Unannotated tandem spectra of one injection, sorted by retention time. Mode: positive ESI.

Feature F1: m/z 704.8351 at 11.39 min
(117.0963 592),(157.1276 259),(175.1376 474),(186.1290 346),(233.1788 383),(313.2036 269),(371.2459 267),(380.2491 580),(389.2544 829),(409.2705 692),(409.7725 352),(438.2918 921),(438.7939 450),(447.2960 999),(448.2992 296),(467.3120 836),(467.8130 460),(496.3322 832),(496.8358 383),(505.3382 909),(525.3538 557),(525.8547 304),(554.3755 374),(563.3795 695),(621.4213 833),(622.4227 271),(679.4608 850),(680.4652 332)

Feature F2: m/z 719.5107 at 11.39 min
(117.0961 999),(157.1263 479),(175.1372 681),(373.2415 540),(380.2509 619),(389.2550 688),(402.2627 671),(409.2712 693),(431.2828 856),(433.2802 715),(438.2911 885),(447.2949 916),(460.3045 817),(460.8054 473),(467.3111 688),(489.3264 874),(491.3213 514),(496.3322 732),(505.3370 879),(518.3465 667),(525.3547 480),(547.3666 632),(549.3641 659),(563.3790 738),(607.4036 485),(621.4210 785),(665.4483 742),(679.4593 750)

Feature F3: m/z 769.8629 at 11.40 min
(117.0959 39),(157.1252 31),(175.1364 28),(233.1777 27),(389.2515 33),(409.2700 30),(417.2671 37),(424.2743 27),(438.2883 37),(446.2858 33),(447.2964 37),(467.3090 42),(475.3069 36),(504.3293 35),(505.3346 39),(533.3503 36),(562.3735 28),(563.3754 34),(591.3945 27),(621.4204 37),(679.4601 35),(695.4567 30),(720.8270 29),(721.1661 42),(721.4937 29),(737.5035 33),(753.4989 29),(769.8619 999)

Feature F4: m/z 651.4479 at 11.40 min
(117.0971 415),(177.1184 404),(380.2507 560),(389.2576 435),(396.2418 428),(409.2715 430),(411.2507 571),(417.2682 404),(424.2703 446),(439.2816 406),(447.2893 723),(460.3069 466),(468.3073 441),(476.8012 475),(483.3097 493),(497.3222 502),(518.3427 457),(525.3505 481),(533.3490 424),(554.3705 564),(577.3733 399),(583.3948 415),(591.3951 430),(621.4122 477),(648.4448 765),(649.1712 537),(649.4327 524),(651.4476 999)

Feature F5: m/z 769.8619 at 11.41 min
(99.0853 31),(117.0960 44),(157.1275 32),(175.1379 29),(389.2539 34),(405.2506 26),(409.2701 31),(417.2679 36),(438.2928 48),(446.2882 43),(447.2954 47),(467.3132 36),(475.3061 56),(496.3357 31),(504.3282 44),(505.3316 38),(525.3547 26),(533.3499 32),(562.3698 35),(563.3787 39),(621.4214 30),(679.4613 33),(720.8322 31),(721.1619 33),(721.4953 27),(737.5039 39),(753.5003 35),(769.8613 999)

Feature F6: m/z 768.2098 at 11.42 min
(99.0864 544),(117.0962 999),(157.1271 551),(175.1374 764),(233.1784 456),(389.2554 557),(409.2722 496),(417.2674 492),(438.2893 557),(446.2875 499),(447.2957 561),(453.2963 405),(467.3101 614),(475.3083 506),(504.3290 617),(505.3354 563),(533.3536 538),(563.3798 561),(591.3940 429),(621.4182 580),(695.4531 425),(720.8274 524),(721.1637 507),(721.5001 503),(737.5035 566),(753.5007 484),(764.8491 417),(765.5226 419)

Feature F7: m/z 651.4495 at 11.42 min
(117.0965 922),(157.1291 466),(175.1361 617),(177.1205 483),(226.9560 794),(371.2425 478),(431.2801 464),(438.2931 437),(447.2874 418),(448.3046 440),(460.2973 413),(467.3083 800),(489.3196 555),(496.3387 999),(497.3277 425),(505.3297 653),(519.3404 413),(525.3506 724),(525.8606 445),(547.3627 442),(548.3646 440),(554.8801 471),(563.3771 413),(621.4133 492),(648.1075 495),(648.4506 739),(649.4271 528),(651.4506 700)

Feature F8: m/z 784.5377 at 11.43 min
(99.0861 35),(117.0961 39),(157.1276 34),(175.1371 34),(233.1791 29),(380.2504 26),(381.2413 36),(410.2620 42),(438.2889 35),(439.2808 41),(439.7841 29),(447.2955 39),(468.3030 43),(468.8067 33),(496.3354 32),(497.3245 40),(497.8264 30),(505.3362 36),(526.3445 49),(555.3701 30),(563.3834 29),(584.3893 31),(613.4039 27),(621.4189 34),(679.4609 30),(681.4403 26),(737.5053 43),(784.5380 999)

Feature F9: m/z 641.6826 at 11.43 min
(117.0954 51),(133.0897 35),(177.1163 33),(402.2621 56),(417.2661 38),(431.2852 35),(438.2904 29),(446.2871 29),(453.2991 40),(460.3088 27),(467.3167 50),(475.3058 36),(489.3197 28),(490.3207 30),(497.3301 29),(504.3214 27),(505.3285 30),(512.3192 29),(518.3403 34),(525.3497 28),(526.3507 34),(548.3607 39),(563.3677 28),(577.3809 37),(607.4022 29),(638.4242 33),(639.3906 29),(641.6833 999)

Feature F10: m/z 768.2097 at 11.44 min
(117.0961 999),(157.1267 553),(175.1383 646),(233.1778 442),(359.2275 481),(380.2499 499),(389.2527 525),(409.2685 619),(417.2671 666),(438.2901 717),(446.2863 730),(446.7888 449),(447.2949 722),(467.3130 674),(475.3100 619),(496.3319 589),(504.3270 706),(505.3348 569),(525.3580 476),(533.3528 473),(562.3772 578),(563.3763 618),(621.4183 594),(679.4619 742),(695.4500 494),(720.8246 453),(737.5084 714),(753.4944 492)

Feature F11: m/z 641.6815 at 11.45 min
(117.0950 27),(133.0903 30),(380.2486 26),(389.2419 32),(402.2668 39),(409.2725 38),(417.2641 41),(424.2688 28),(431.2812 34),(438.2903 35),(439.2773 35),(447.2892 31),(467.3169 31),(475.3021 28),(477.3007 30),(482.3238 26),(483.3051 30),(489.3224 32),(490.3135 30),(518.3405 27),(525.3488 38),(525.8610 31),(540.3605 31),(584.3897 30),(598.3998 33),(638.1757 25),(639.3968 25),(641.6823 999)

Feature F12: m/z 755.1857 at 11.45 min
(117.0959 50),(157.1270 29),(175.1376 33),(380.2510 31),(389.2530 32),(409.2671 37),(419.2652 43),(424.2743 38),(438.2915 43),(438.7940 36),(447.2943 43),(453.2974 68),(453.7962 32),(467.3108 43),(482.3177 52),(496.3324 29),(505.3362 31),(511.3372 47),(540.3591 41),(651.4286 35),(679.4628 30),(706.1525 71),(706.4866 87),(706.8234 70),(707.1577 33),(709.4736 31),(737.5020 35),(755.1854 999)

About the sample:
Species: Mus musculus
Acquired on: impact
Study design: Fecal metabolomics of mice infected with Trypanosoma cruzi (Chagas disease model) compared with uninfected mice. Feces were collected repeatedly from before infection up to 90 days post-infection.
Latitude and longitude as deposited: 32.84 N, 117.26 W
Treatment: Trypanosoma cruzi infection (CL+Luc)
Extract: 50% methanol
Method: LC-MS C18 positive ESI, maXis Impact
Health: Chagas disease (infected)
Material: feces
Infection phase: post
Time: day 49 post-infection
MassIVE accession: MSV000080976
